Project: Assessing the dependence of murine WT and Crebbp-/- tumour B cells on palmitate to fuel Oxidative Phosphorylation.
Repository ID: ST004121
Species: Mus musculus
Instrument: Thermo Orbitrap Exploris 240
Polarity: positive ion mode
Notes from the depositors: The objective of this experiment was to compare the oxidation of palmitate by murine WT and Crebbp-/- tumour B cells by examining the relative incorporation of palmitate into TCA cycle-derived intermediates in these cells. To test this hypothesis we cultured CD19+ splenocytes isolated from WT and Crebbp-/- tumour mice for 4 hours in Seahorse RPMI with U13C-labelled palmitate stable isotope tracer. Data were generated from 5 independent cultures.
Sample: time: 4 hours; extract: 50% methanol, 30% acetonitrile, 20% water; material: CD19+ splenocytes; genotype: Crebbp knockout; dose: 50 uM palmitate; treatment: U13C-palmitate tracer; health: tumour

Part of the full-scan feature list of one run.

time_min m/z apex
15.63 370.754 5.8e4
15.63 760.639 5.7e4
15.63 520.709 5.6e4
15.64 252.049 2.7e5
15.64 232.040 9.6e4
15.66 522.771 5.8e4
15.67 128.954 9.6e5
15.67 118.086 7.7e5
15.67 184.920 4.9e5
15.67 709.792 6.7e4
15.71 214.091 1.1e6
15.71 194.085 5.2e5
15.72 350.848 1.2e5
15.74 212.088 2.0e5
15.74 234.869 8.5e4
15.74 710.078 5.8e4
15.76 175.133 5.6e4
15.76 238.891 5.3e4
15.77 306.858 3.1e5
15.77 372.830 1.5e5
15.77 356.856 1.1e5
15.77 250.048 7.7e4
15.77 412.823 7.3e4
15.77 434.830 5.5e4
15.79 95.061 9.0e5
15.79 250.892 4.9e5
15.79 290.884 2.5e5
15.79 234.918 1.9e5
15.79 334.874 9.1e4
15.79 274.910 8.7e4
15.79 192.159 6.8e4
15.79 558.831 5.8e4
15.81 300.841 7.9e4
15.82 212.089 2.1e5
15.82 377.997 5.7e4
15.82 202.886 5.4e4
15.82 222.917 5.4e4
15.84 218.896 1.6e5
15.84 180.904 7.7e4
15.84 242.878 5.4e4
15.85 228.007 7.3e4
15.85 324.860 5.2e4
15.87 101.079 3.6e5
15.87 284.867 9.7e4
15.90 180.904 1.1e5
15.90 312.026 8.0e4
15.90 272.033 6.9e4
15.92 178.903 9.9e4
15.94 228.196 2.2e5
15.94 234.923 5.1e4
15.95 202.918 5.9e4
15.97 461.139 2.6e5
15.97 180.964 5.3e4
15.97 407.192 5.2e4
15.99 209.069 9.3e4
16.00 194.085 7.9e5
16.02 194.118 1.1e6
16.02 95.061 9.8e5
16.02 168.946 1.7e5
16.02 100.077 1.4e5
16.04 329.005 5.3e4
16.12 212.089 2.7e5
16.12 142.948 8.9e4
16.14 194.118 9.9e5
16.14 194.085 9.2e5
16.14 118.086 6.6e5
16.14 186.912 6.1e4
16.14 212.137 5.2e4
16.15 164.930 1.0e5
16.15 268.893 9.9e4
16.18 296.052 1.2e5
16.18 362.024 5.7e4
16.20 362.898 5.8e4
16.22 128.954 3.7e5
16.23 175.133 5.7e4
16.25 194.085 9.4e5
16.25 186.944 7.3e4
16.25 709.792 5.1e4
16.27 263.146 1.2e5
16.28 296.926 1.2e5
16.28 828.089 5.5e4
16.28 140.972 5.4e4
16.36 162.929 1.7e5
16.36 92.071 5.8e4
16.38 97.991 2.8e5
16.38 198.120 9.5e4
16.38 583.277 5.1e4
16.40 101.079 4.0e5
16.40 218.949 9.6e4
16.40 136.950 5.2e4
16.41 406.691 3.7e5
16.43 194.085 9.6e5
16.43 90.091 4.0e5
16.43 202.922 2.0e5
16.45 95.061 8.5e5
16.45 118.086 6.1e5
16.45 277.199 6.4e4
16.50 827.923 5.3e4
16.51 215.094 1.6e5
16.51 512.235 1.2e5
